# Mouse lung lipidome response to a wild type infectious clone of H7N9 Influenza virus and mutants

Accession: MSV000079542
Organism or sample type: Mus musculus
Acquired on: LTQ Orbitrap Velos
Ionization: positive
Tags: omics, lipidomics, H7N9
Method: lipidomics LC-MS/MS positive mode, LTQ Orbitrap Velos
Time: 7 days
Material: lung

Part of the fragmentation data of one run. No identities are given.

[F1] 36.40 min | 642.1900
597.2362|100
299.1266|74
281.0386|74
596.5345|63
537.2531|63
373.0709|62
624.3848|60
283.0722|58
297.0298|44
357.1029|39
355.0986|38
371.1426|31
625.4701|29
505.0706|27
298.1148|26
579.4553|26
583.4487|25
281.9821|24
536.4456|22
607.4239|21
372.1248|21
623.4285|21
561.1481|20
375.1072|19
578.6681|19
356.3065|18
543.4631|16
582.3412|15

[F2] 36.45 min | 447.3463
289.0872|100
141.0535|70
431.0905|53
307.1583|29
85.0984|18
429.2254|18
99.0934|18
430.1956|8
149.0023|7
343.0033|7
411.2833|4

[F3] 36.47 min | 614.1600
597.0281|100
357.0865|25
299.0701|19
373.1102|18
281.0274|15
297.1512|14
283.0416|13
371.1553|11
298.1427|10
359.1600|9
355.0453|7
282.0661|7
375.0404|7
595.4264|6
358.0905|6
372.1084|6
356.0317|5
556.4276|4
374.1750|4

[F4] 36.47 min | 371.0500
195.0359|100
116.9681|14
329.0075|11
310.9971|10
268.9499|8
371.0550|5
353.0437|4

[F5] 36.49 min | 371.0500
328.9704|100
355.0260|91
259.1161|60
195.0140|25
353.0705|23
128.9767|20
241.0869|20
146.9943|15
294.9231|13
311.0683|10
325.1727|7
326.2439|7
352.3366|6
329.9147|6

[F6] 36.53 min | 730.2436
445.1050|100
429.1017|70
371.0889|57
355.0725|48
589.5095|38
667.2157|37
281.1522|18
223.0094|17
519.2618|16
297.1295|14
184.0769|9
207.1507|6
711.6720|6
712.6078|5
685.4263|4

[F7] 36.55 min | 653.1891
447.1488|100
635.3829|46
597.2344|35
636.5494|14
589.6583|13
391.0495|12
468.5016|11
541.2130|11
195.1083|11
634.5652|10
590.6111|10
593.5388|10
607.2507|9
637.3330|8
417.1134|8
577.5514|8
623.4915|7
548.1301|7
369.2632|6
465.3719|6
537.0901|6
549.3440|5
351.1075|5
555.4673|5
255.1339|5
528.2721|5
520.1903|5
485.6586|4

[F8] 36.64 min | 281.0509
263.1520|100
245.2330|19
221.1288|14
239.1448|12
235.2314|11
253.1674|8
223.0894|7
179.1872|6
105.0099|6
189.1978|5
193.1208|5
137.1005|5
264.2628|4
175.1061|4
237.0944|4
123.1154|4

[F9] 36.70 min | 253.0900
235.0950|100
210.9337|90
194.9760|61
217.1626|18
207.1424|14
193.0799|13
175.0994|11
197.1784|9
151.1995|7
236.0968|6
169.0394|6
225.1000|6
179.1018|5

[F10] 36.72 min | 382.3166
103.0408|100
175.0238|65
364.2049|25
337.1753|18
365.2413|4

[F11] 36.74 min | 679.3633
661.6661|100
662.4315|93
619.5247|42
660.8298|36
634.4846|31
633.7569|31
643.1139|23
615.5413|18
621.5634|17
517.5457|17
616.4876|15
335.2542|15
623.4730|15
581.5210|15
505.5642|15
309.2660|14
494.5251|14
549.3770|13
401.1140|13
635.6469|12
605.2347|11
447.4664|11
584.6116|11
507.4573|11
590.6981|10
644.5853|10
489.4985|10
602.4131|10

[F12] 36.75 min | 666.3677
621.3093|100
509.1843|51
433.1536|36
453.1225|28
223.0517|24
279.1141|23
271.2057|12
215.1423|8
335.1770|7
377.0921|5
397.0583|5
565.2487|5
297.1263|4
147.1166|4

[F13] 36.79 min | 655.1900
638.3771|100
637.4826|97
341.3856|55
550.0460|54
599.4268|47
579.3149|43
592.5327|41
470.4051|41
371.3975|39
639.2801|29
597.5482|29
610.4406|26
591.5776|25
477.5771|23
490.4142|22
355.1383|20
595.3802|18
636.6572|17
491.7821|16
344.1787|15
448.0587|15
449.2369|15
543.3617|15
609.5118|15
403.3002|14
619.5917|14
534.4362|13
181.1521|12

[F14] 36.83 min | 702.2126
684.5850|100
364.2906|67
657.5194|48
667.2858|41
685.5509|40
445.1435|38
429.2208|36
639.5918|36
604.6217|35
683.9432|34
517.4418|24
503.4235|21
666.2002|20
485.5345|19
642.4907|19
626.4698|19
184.0937|16
221.0777|16
693.3229|15
371.2564|15
644.3823|15
355.2811|14
493.3774|14
581.4273|14
297.1645|14
417.2689|13
177.1622|13
572.3214|12

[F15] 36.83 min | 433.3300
98.9843|100
210.9501|23
149.0233|20
208.9529|19
320.9204|4
239.0004|4
313.2737|4

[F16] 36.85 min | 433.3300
293.0874|100
320.8940|97
322.8704|82
289.0482|76
127.0652|71
307.1552|71
275.0771|67
141.0371|67
415.3315|31
377.0328|21
318.9573|13
99.1234|13
167.0110|12
279.1158|10
388.4324|10
149.0430|10
416.2408|9
321.8692|9
268.9646|9
370.2539|9
208.9661|9
323.8664|9
345.0227|8
210.9067|8
83.0231|8
238.9633|7
373.0697|5
375.1206|4

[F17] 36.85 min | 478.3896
100.1119|100
99.0443|84
115.0755|55
149.0234|54
97.0648|53
169.0849|49
142.8607|43
121.1018|39
183.9258|39
254.1444|36
207.8764|36
298.1189|36
142.1467|33
97.9142|32

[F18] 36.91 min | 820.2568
184.0732|100
637.4799|32
355.0683|16
120.9660|15
434.2361|9
222.0134|9
457.2291|8
337.2735|7
465.2339|6
761.4758|6
483.2466|5
435.2381|5
299.0638|5
281.0522|4

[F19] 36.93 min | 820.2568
355.0411|100
371.0504|82
237.0109|49
761.5745|39
503.0921|37
429.1198|33
635.6607|28
445.1119|26
483.2350|23
802.6233|20
267.0255|18
311.1237|15
387.0654|14
457.2018|14
281.0129|12
184.0219|11
801.5155|10
434.2200|10
757.2529|9
435.3138|8
341.0194|8
733.5469|8
458.1514|8
519.2006|7
297.0327|7
355.8993|7
447.1757|7
535.0698|7

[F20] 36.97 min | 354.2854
103.0705|100
175.0946|67
337.2449|35
266.9910|13
336.4097|9
309.2671|6

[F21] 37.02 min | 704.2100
183.9887|100
686.5810|69
644.2214|31
685.7441|28
641.5354|18
687.4882|15
184.9600|14
668.7513|13
659.8937|11
606.6586|11
430.9812|11
519.3685|10
645.8257|9
628.5173|9
297.2625|9
656.3127|8
669.8476|8
446.1340|8
563.8350|7
618.8517|7
367.7402|7
303.2501|6
548.5256|6
250.1294|6
300.2984|6
585.5769|6
605.4274|6
648.4867|6

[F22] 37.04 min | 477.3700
441.3435|100
252.0076|53
195.0990|52
148.8824|51
468.1211|46
273.8066|45
96.0618|41

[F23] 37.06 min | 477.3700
432.2938|100
460.1616|48
459.3325|42
441.3889|24
419.1423|18
431.3467|13
369.9945|13
417.2248|6
421.2821|6
414.3871|6
399.4247|4

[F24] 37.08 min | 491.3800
473.4107|100
403.0869|38
446.3620|35
474.3977|31
433.5207|25
402.0583|20
431.3246|20
345.2378|11
404.0138|11
428.3154|10
483.1328|9
417.4109|9
445.4694|9
432.3164|8
435.2477|8
270.2919|6
448.2824|5
455.0582|5
456.3516|5
401.1808|5
296.3229|5
193.0109|5
462.4836|5
387.2851|5
375.3063|4
398.6559|4
239.7461|4
392.8313|4

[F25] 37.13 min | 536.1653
299.0618|100
281.0512|81
149.0448|61
415.0366|40
344.9763|28
359.0286|14
221.0842|12
167.0554|12
341.0179|11
223.0632|10
326.9660|7
147.0656|6
239.0947|5
424.2128|5
225.0428|4

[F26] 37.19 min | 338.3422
321.2718|100
303.3156|46
320.2494|42
293.1649|37
280.1462|10
254.3068|10
278.2351|7
292.2187|6
237.2188|5
296.2152|5
205.1414|5
265.1812|5
207.1211|5
198.1739|4

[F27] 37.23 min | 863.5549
678.6893|100
776.5183|71
845.7928|29
656.6167|23
803.5690|19
804.6746|16
765.7272|13
790.6031|13
677.9119|11
208.0345|11
820.7080|9
789.5322|7
846.5785|7
829.4991|7
764.8539|6
819.4489|6
657.5807|6
810.9235|5
787.5979|5
779.5983|5
836.5403|5
717.1095|5
734.6013|5
184.0810|5
759.6696|5
645.3982|4
818.5410|4
469.3412|4

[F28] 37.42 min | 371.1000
195.0360|100
355.0702|32
285.0099|27
116.9682|14
329.0077|10
310.9973|10
268.9498|8
266.9995|5

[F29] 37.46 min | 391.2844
279.0739|100
148.9591|94
113.1095|34
260.9867|22
166.9569|20
373.3057|6

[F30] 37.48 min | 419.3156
275.0536|100
127.0212|51
293.1518|23
148.9139|19
85.0929|16
289.1619|14
261.1020|14
401.3073|8
71.0945|7
141.0431|6
113.0975|4

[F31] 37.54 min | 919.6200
832.6454|100
901.9463|93
845.4875|63
861.8746|34
874.7740|24
635.4890|21
615.3325|21
798.5544|19
811.8534|19
776.3254|19
548.2595|19
883.6354|18
774.8938|18
747.7961|17
552.2501|16
649.3203|16
743.7727|16
816.4423|15
670.2791|15
315.2561|15
614.1888|15
875.6924|15
603.5110|15
325.2393|14
355.8752|14
716.6318|14
904.0455|13
601.5360|13

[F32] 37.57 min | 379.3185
361.2225|100
333.3641|22
321.1513|19
362.1689|18
319.1819|16
291.2314|14
334.2939|14
267.1600|14
323.2415|10
123.0513|9
305.1668|9
316.2170|9
177.1519|8
223.1164|7
181.0755|7
184.9484|7
151.0702|6
265.1249|6
373.6681|6
343.0856|6
111.0640|5
109.0693|5
317.7092|5
235.1916|5
164.9940|5
141.0528|5
344.2649|5
153.0018|4

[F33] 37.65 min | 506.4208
461.3050|100
488.3711|27
155.0947|17
489.3830|14
443.3937|12
415.1859|7
449.3198|6
408.2885|6
490.0832|5
446.3884|5
282.0244|5
417.1549|5
395.2462|5
425.3141|5
376.3000|5
432.3783|4
284.0641|4
418.1942|4

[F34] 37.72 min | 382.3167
103.0484|100
175.0609|58
337.1905|28
364.3151|26
365.2740|6
346.2601|6

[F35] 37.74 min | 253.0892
235.2020|100
210.9999|85
195.0814|56
217.2054|15
207.2552|12
193.1411|11
197.1667|10
169.1359|7
137.1552|6
177.0838|5
211.7609|4

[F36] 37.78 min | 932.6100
627.6381|100
914.7750|86
813.6943|52
896.4908|47
845.6923|33
872.4062|31
450.3134|31
810.7537|27
887.7316|27
870.6134|27
791.5011|22
341.3479|22
672.6833|21
471.4047|19
870.0038|18
847.4370|18
859.3373|17
814.4744|16
792.6837|15
534.4556|15
306.2972|14
747.5853|13
706.8521|13
742.7806|13
591.5195|12
495.4172|12
641.0741|12
915.4510|12

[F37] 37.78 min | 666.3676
621.3098|100
509.1844|43
453.1230|11
565.2477|10
335.1768|10
279.1143|10
433.1535|10
271.2057|7
223.0517|7

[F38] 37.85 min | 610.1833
355.0699|100
285.0097|30
221.0842|27
299.0619|19
149.0449|15
281.0512|14
239.0949|13
400.9846|12
415.0375|10
418.9962|6
266.9991|5
344.9768|4
167.0553|4

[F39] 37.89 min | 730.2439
429.0370|100
445.0606|88
667.1006|72
653.2123|48
355.1116|39
712.2969|31
371.0504|31
589.5204|20
713.3407|17
223.0132|13
184.0647|12
685.3862|11
519.1660|11
297.0723|9
670.5005|8
545.5685|7
206.8972|7
669.6614|7
579.1475|6
671.5035|6
364.2033|6
631.4995|6
367.2356|5
592.9786|5
341.0500|5
652.5199|5
654.4153|5
565.1856|4

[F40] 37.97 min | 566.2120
521.4102|100
548.5577|96
461.1612|83
549.3748|81
429.1518|66
503.4048|54
506.4872|37
510.2120|34
355.0718|34
372.0636|28
463.3339|25
371.1248|24
531.3182|24
547.9080|23
509.4532|20
475.8776|20
341.1873|20
207.1222|20
476.9840|18
478.1661|18
447.0955|18
303.1755|16
449.3028|16
433.4870|16
520.5861|16
485.3579|15
430.9676|14
534.4736|13

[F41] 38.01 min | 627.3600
341.2569|100
195.0486|16
609.2979|15
564.5713|14
582.5959|7
567.4811|6
442.3929|6
551.2667|5
269.1730|5
610.2289|4
569.2684|4
371.2021|4

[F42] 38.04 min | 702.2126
684.6248|100
685.5802|52
644.5219|26
364.3262|24
184.0209|22
601.1802|21
445.1543|20
432.4920|19
569.4939|18
657.5038|17
513.9943|17
455.3087|16
507.4503|15
667.3353|14
599.5923|13
642.4589|12
517.5616|12
422.3048|12
619.3118|11
560.4008|11
683.6502|11
626.4069|11
476.8882|10
484.4428|10
595.2012|10
463.4631|9
526.7798|9
324.2339|9

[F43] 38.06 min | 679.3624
661.5090|100
662.4996|41
619.4684|34
660.8848|28
621.5871|27
602.2859|22
623.6378|20
605.3364|19
634.6690|18
591.4669|16
615.6317|11
603.3226|11
631.3764|11
616.5151|11
633.6489|10
620.7166|10
466.4730|10
636.0043|10
213.1154|9
184.9545|9
559.3771|9
530.7281|9
477.2778|9
239.1108|8
637.4988|7
430.4866|7
618.6301|7
577.4378|7

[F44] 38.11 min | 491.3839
446.3911|100
473.4153|78
403.0950|32
474.4428|23
445.2211|23
431.3598|20
433.2364|16
401.9867|15
428.2059|13
435.2199|12
455.3531|11
404.1549|11
269.3079|8
434.3535|8
329.2675|7
406.2643|7
181.0479|7
419.4016|6
360.2542|6
277.2896|6
417.1027|5
387.2305|5
217.0965|5
421.4854|5
483.1002|5
195.0540|5
343.2713|4
308.2225|4

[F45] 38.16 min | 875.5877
789.5370|100
690.7903|90
857.5680|55
790.5853|35
788.4904|34
830.3892|23
817.4917|21
576.7505|17
815.5472|16
673.4589|13
455.4144|12
843.4796|12
839.4880|11
473.1655|11
575.4100|11
770.4617|11
592.2636|10
801.6284|10
569.2975|9
844.4512|9
627.5338|9
771.5160|8
816.3932|8
666.4099|8
491.1832|8
534.4276|7
658.5048|7
819.6974|7

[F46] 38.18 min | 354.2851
103.0435|100
175.1094|66
337.2432|33
336.3454|10
266.8988|6
309.2822|4

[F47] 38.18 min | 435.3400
98.9843|100
210.9503|17
149.0232|12
150.0268|9
208.9518|6
212.9459|4

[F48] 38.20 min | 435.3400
322.9295|100
417.3115|82
141.0797|67
142.1089|65
291.1283|62
276.2183|59
127.1318|58
277.1742|54
290.2479|49
320.9471|42
324.9679|41
128.0887|41
308.2297|35
294.1990|31
275.2226|27
295.2991|26
99.0793|24
372.3281|22
100.1008|22
289.1801|21
143.1391|20
309.2200|20
375.2566|18
323.8872|14
129.1211|14
379.2706|14
210.9661|13
293.2333|12

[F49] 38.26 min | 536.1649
299.0619|100
281.0512|80
149.0449|59
415.0368|47
344.9764|22
359.0285|15
221.0842|13
167.0553|12
341.0181|12
223.0633|10
326.9659|7
239.0946|6
147.0657|5
225.0429|4

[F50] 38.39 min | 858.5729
207.9979|100
771.4882|65
673.5151|45
651.5330|18
120.9660|17
184.0731|13
770.4771|5
487.2175|5
110.0218|5

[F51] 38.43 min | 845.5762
219.1741|100
184.0730|35
217.1587|15
506.2381|12
222.0134|11
507.2397|10
346.1770|9
120.9657|7
505.2321|6
260.1637|6
664.5365|5
179.1060|4
337.2743|4
514.8406|4
